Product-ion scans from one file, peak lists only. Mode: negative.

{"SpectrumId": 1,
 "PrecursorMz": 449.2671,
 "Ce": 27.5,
 "ions": [[59.0124,4],[78.9577,6],[110.9840,4],[167.0103,3],[185.0215,2],[281.2484,100],[282.2511,8],[449.2664,6]]}

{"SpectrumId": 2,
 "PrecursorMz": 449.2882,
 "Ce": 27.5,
 "ions": [[59.0124,4],[183.1382,17],[195.1384,15],[213.1490,100],[214.1524,5],[223.1308,2],[235.1309,3],[449.2869,25]]}

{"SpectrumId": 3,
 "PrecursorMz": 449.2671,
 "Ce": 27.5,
 "ions": [[78.9578,4],[110.9841,4],[167.0105,2],[185.0213,3],[281.2484,100],[282.2520,9],[449.2676,6]]}

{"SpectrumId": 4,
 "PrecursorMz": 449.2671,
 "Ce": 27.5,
 "ions": [[78.9577,6],[110.9841,5],[167.0107,5],[185.0213,3],[281.2485,100],[282.2521,10],[449.2672,11]]}

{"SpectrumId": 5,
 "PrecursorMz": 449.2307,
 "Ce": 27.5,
 "ions": [[78.9577,51],[96.9684,6],[152.9948,100],[171.0054,5],[449.2307,12]]}

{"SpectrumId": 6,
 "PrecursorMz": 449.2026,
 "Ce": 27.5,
 "ions": [[59.0125,51],[71.0125,2],[191.0552,2],[207.1380,2],[209.1175,5],[225.1482,5],[227.1283,25],[269.1393,8],[287.1498,100],[288.1530,7],[329.1604,3],[449.2026,5]]}

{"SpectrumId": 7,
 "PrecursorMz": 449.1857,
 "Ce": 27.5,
 "ions": [[59.0125,26],[78.9577,49],[80.0255,1],[93.0333,6],[96.9684,3],[132.9811,1],[148.0885,1],[152.9949,17],[158.8458,2],[165.1277,19],[171.0054,9],[174.9918,3],[189.9780,1],[223.9985,2],[229.0018,2],[235.9990,1],[247.2061,9],[248.2094,1],[250.0145,1],[258.0421,1],[263.0240,5],[267.9905,2],[273.1852,4],[277.0397,2],[279.0901,1],[291.0559,1],[291.1964,15],[292.2002,1],[319.0866,1],[320.0933,11],[321.1005,3],[352.0836,16],[389.1645,46],[390.1666,5],[405.1990,1],[449.1855,100]]}

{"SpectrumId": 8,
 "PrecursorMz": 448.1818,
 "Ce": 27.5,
 "ions": [[59.0125,84],[60.0158,8],[61.9870,100],[71.0125,7],[89.0231,7],[101.0232,4],[113.0232,3],[119.0336,3],[161.0448,2],[388.2025,3]]}

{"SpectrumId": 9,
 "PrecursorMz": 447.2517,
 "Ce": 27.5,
 "ions": [[78.9578,10],[110.9842,8],[167.0106,9],[185.0209,3],[279.2329,100],[280.2364,9],[447.2517,14]]}

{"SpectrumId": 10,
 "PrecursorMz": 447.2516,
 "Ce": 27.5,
 "ions": [[78.9578,5],[110.9842,4],[167.0105,3],[185.0214,4],[279.2328,100],[280.2363,10],[447.2518,6]]}

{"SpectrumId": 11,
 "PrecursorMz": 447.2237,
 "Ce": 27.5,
 "ions": [[59.0125,100],[71.0126,9],[85.0282,2],[89.0232,10],[96.9588,2],[101.0232,5],[113.0233,4],[119.0339,5],[161.0448,4],[179.0553,7]]}

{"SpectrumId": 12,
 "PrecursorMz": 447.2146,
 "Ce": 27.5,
 "ions": [[59.0125,10],[78.9577,61],[96.9589,4],[96.9683,7],[152.9949,100],[171.0055,5],[313.2384,4],[447.2149,10]]}

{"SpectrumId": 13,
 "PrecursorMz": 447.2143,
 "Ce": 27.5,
 "ions": [[59.0125,5],[78.9577,54],[96.9684,6],[152.9949,100],[171.0057,4],[447.2141,11]]}

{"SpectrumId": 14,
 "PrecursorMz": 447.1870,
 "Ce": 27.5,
 "ions": [[59.0125,37],[71.0125,3],[73.0281,3],[96.9589,7],[101.0232,3],[139.1119,15],[175.0392,3],[181.1226,10],[183.1019,21],[199.1334,6],[225.1126,7],[243.1234,100],[244.1266,7],[284.0327,4],[285.0400,5],[285.1340,3],[447.1827,5]]}

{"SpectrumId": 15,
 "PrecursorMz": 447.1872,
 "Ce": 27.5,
 "ions": [[59.0125,74],[71.0126,7],[73.0282,6],[83.0126,2],[96.9589,11],[101.0232,4],[113.0232,2],[116.9273,4],[139.1119,10],[181.1226,10],[183.1019,17],[199.1332,9],[225.1128,7],[243.1234,100],[244.1267,6],[284.0319,3],[285.0403,17],[285.1345,3],[300.0268,2],[447.1812,5]]}

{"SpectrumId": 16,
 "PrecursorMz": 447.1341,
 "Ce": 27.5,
 "ions": [[59.0125,1],[62.9628,1],[78.9577,37],[96.9684,3],[149.0000,20],[158.9243,2],[179.0104,2],[205.1594,2],[431.1031,2],[447.1340,100]]}

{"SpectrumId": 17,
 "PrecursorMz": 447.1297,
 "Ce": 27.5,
 "ions": [[59.0125,6],[93.0334,43],[96.9590,2],[137.0234,100],[138.0269,4],[243.0660,6]]}

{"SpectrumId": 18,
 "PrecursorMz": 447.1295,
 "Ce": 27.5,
 "ions": [[59.0125,100],[71.0125,14],[73.0282,5],[75.0074,2],[85.0282,5],[89.0232,5],[96.9588,16],[101.0231,8],[106.0413,3],[107.0490,7],[113.0232,7],[119.0489,5],[123.0440,8],[131.0490,4],[133.0285,16],[139.1119,5],[147.0442,5],[151.0391,18],[161.0448,5],[165.0545,5],[173.0601,3],[175.0392,31],[181.1225,5],[183.1018,9],[193.0501,8],[199.1330,3],[205.0495,5],[209.1182,2],[217.0491,3],[223.0613,2],[225.1129,3],[243.1234,38],[284.0325,8],[285.0398,11],[285.1344,3],[387.2040,4]]}

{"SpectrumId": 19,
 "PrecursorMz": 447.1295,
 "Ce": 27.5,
 "ions": [[59.0125,100],[71.0125,14],[73.0282,5],[75.0074,2],[85.0282,5],[89.0232,5],[96.9588,16],[101.0231,8],[106.0413,3],[107.0490,7],[113.0232,7],[119.0489,5],[123.0440,8],[131.0490,4],[133.0285,16],[139.1119,5],[147.0442,5],[151.0391,18],[161.0448,5],[165.0545,5],[173.0601,3],[175.0392,31],[181.1225,5],[183.1018,9],[193.0501,8],[199.1330,3],[205.0495,5],[209.1182,2],[217.0491,3],[223.0613,2],[225.1129,3],[243.1234,38],[284.0325,8],[285.0398,11],[285.1344,3],[387.2040,4]]}

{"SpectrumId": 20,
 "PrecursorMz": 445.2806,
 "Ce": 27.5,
 "ions": [[59.0125,100],[71.0126,3],[89.0232,2],[91.0388,5],[96.9589,8],[153.0919,2],[293.2134,2],[311.2224,21]]}

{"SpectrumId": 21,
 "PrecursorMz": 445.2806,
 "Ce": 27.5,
 "ions": [[59.0125,100],[71.0126,3],[89.0234,3],[91.0390,3],[96.9588,6],[153.0915,3],[311.2222,10],[385.1462,4]]}

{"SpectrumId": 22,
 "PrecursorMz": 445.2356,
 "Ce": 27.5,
 "ions": [[78.9577,8],[110.9840,5],[167.0107,2],[185.0213,4],[277.2170,100],[278.2204,6],[445.2349,6]]}

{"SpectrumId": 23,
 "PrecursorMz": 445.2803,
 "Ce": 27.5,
 "ions": [[59.0125,100],[89.0232,2],[96.9588,5],[152.9954,2],[311.2225,12]]}

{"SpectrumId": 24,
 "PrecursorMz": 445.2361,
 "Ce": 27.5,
 "ions": [[78.9578,21],[110.9841,15],[167.0107,16],[185.0212,4],[277.2172,100],[278.2210,9],[445.2364,15]]}

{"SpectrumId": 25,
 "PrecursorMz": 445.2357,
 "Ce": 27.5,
 "ions": [[78.9577,10],[110.9841,8],[167.0105,6],[185.0213,4],[277.2171,100],[278.2204,10],[445.2358,8]]}

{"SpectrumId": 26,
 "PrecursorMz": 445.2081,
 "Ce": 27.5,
 "ions": [[59.0125,100],[71.0125,17],[83.0489,3],[85.0280,2],[89.0232,27],[96.9589,22],[101.0232,9],[113.0233,8],[119.0339,10],[143.0340,2],[161.0446,4],[179.0554,14]]}

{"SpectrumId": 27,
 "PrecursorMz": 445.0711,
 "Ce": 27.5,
 "ions": [[59.0125,19],[71.0126,4],[74.0234,10],[89.0232,3],[121.0283,3],[189.0183,3],[209.1178,15],[255.0308,5],[258.0223,9],[269.0157,3],[270.0229,28],[271.0298,9],[272.0380,4],[273.0464,3],[284.0389,7],[285.0460,11],[286.0539,35],[287.0587,4],[298.0538,4],[299.0615,5],[300.0698,25],[302.0855,11],[311.0257,4],[314.0855,21],[326.0491,3],[328.0638,4],[330.0442,4],[330.0797,3],[338.0672,5],[357.0913,100],[358.0961,10],[367.0927,8],[372.0545,24],[383.0702,9],[401.0814,16],[445.0684,11]]}

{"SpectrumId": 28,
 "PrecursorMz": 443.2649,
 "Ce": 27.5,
 "ions": [[59.0125,100],[91.0390,2],[96.9589,17],[103.9188,2],[121.0285,7],[171.1022,2],[174.9915,2],[183.1383,3],[197.1177,5],[202.9282,3],[202.9869,2],[213.1493,10],[217.0021,4],[229.1436,5],[291.1964,4],[309.2077,10]]}

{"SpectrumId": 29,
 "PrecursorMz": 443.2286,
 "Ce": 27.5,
 "ions": [[58.0047,2],[59.0125,100],[60.0157,2],[71.0126,62],[72.9918,7],[73.0282,68],[83.0126,21],[85.0282,5],[89.0231,9],[96.9586,4],[101.0233,58],[113.0235,9],[125.0236,3],[141.1274,4],[143.0340,4],[149.0447,4],[161.0444,9],[171.1018,6],[177.1640,35],[178.1674,2],[211.1327,3],[221.1543,30],[239.1647,15],[256.0372,4],[284.0330,11],[285.0398,2],[299.0569,9],[300.0591,3],[327.2179,35],[328.2230,4],[340.9756,3],[383.0073,5],[397.0243,2],[401.2188,10],[425.2205,2],[443.2289,34]]}

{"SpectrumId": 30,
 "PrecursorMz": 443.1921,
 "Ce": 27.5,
 "ions": [[55.0175,6],[57.0332,4],[59.0125,100],[71.0125,93],[72.9918,11],[73.0281,26],[83.0124,12],[85.0282,37],[87.0074,12],[89.0231,51],[95.0127,7],[96.9587,13],[99.0076,10],[101.0232,72],[109.0282,14],[113.0232,38],[119.0338,28],[134.0363,47],[135.0445,7],[136.0155,9],[137.0234,5],[143.0340,6],[149.0081,7],[151.0391,12],[159.0290,5],[161.0446,44],[167.0341,3],[179.0549,10],[231.1022,10],[251.1286,9],[293.1017,7],[311.1135,29],[397.1874,4],[413.1804,27],[415.1982,5],[443.1924,66]]}

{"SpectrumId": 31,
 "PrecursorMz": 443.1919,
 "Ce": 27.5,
 "ions": [[59.0125,100],[71.0125,18],[73.0282,9],[83.0127,4],[85.0282,8],[87.0074,2],[89.0231,10],[95.0128,2],[101.0232,12],[113.0233,12],[119.0336,4],[161.0446,4],[165.0914,2],[195.1018,2],[203.1072,3],[221.1181,4],[383.1705,11],[401.1803,10],[443.1910,4]]}

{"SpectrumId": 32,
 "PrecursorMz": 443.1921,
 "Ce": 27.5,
 "ions": [[55.0175,6],[57.0332,4],[59.0125,100],[71.0125,93],[72.9918,11],[73.0281,26],[83.0124,12],[85.0282,37],[87.0074,12],[89.0231,51],[95.0127,7],[96.9587,13],[99.0076,10],[101.0232,72],[109.0282,14],[113.0232,38],[119.0338,28],[134.0363,47],[135.0445,7],[136.0155,9],[137.0234,5],[143.0340,6],[149.0081,7],[151.0391,12],[159.0290,5],[161.0446,44],[167.0341,3],[179.0549,10],[231.1022,10],[251.1286,9],[293.1017,7],[311.1135,29],[397.1874,4],[413.1804,27],[415.1982,5],[443.1924,66]]}

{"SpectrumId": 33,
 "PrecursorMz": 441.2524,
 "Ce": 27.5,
 "ions": [[79.9561,12],[95.9510,3],[96.9589,87],[122.9747,5],[441.2523,100]]}

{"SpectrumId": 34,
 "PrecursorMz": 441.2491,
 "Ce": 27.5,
 "ions": [[59.0125,100],[71.0125,4],[85.0281,2],[101.0231,2],[137.0235,2],[399.2379,3]]}

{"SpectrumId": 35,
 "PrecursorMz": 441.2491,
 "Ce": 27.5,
 "ions": [[59.0125,100],[71.0125,14],[73.0281,5],[85.0282,8],[99.0075,2],[101.0231,8],[113.0233,5],[161.0445,4],[381.2277,2],[399.2383,18]]}

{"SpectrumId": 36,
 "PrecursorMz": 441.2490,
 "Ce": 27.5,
 "ions": [[59.0125,100],[71.0125,8],[73.0282,2],[85.0281,3],[88.9867,2],[101.0231,4],[113.0233,3],[161.0446,3],[399.2384,7]]}

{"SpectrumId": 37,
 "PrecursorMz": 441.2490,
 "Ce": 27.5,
 "ions": [[59.0125,100],[71.0125,4],[73.0282,3],[101.0232,3]]}

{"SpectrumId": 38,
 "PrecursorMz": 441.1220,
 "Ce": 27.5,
 "ions": [[56.9791,12],[59.0125,9],[60.9739,2],[72.9740,5],[73.9819,2],[74.9896,8],[78.9576,2],[87.0075,100],[88.0108,2],[89.0054,2],[93.0332,3],[95.0491,2],[96.9588,12],[118.9798,5],[135.0438,2],[169.0318,5],[179.0009,4],[191.0554,5],[249.0948,8],[279.1223,3],[311.0956,13]]}

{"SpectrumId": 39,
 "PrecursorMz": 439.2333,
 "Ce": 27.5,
 "ions": [[59.0125,100],[71.0125,13],[73.0281,4],[85.0281,6],[89.0231,3],[96.9588,5],[101.0232,8],[113.0233,6],[161.0445,2],[379.2114,2],[397.2226,10]]}

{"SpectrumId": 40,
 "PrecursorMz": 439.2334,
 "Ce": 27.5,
 "ions": [[59.0125,100]]}

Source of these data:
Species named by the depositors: Taraxacum mongolicum
MS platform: Q Exactive
Data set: Reference metabolome of Taraxacum mongolicum, several tissues, redundant spectra removed
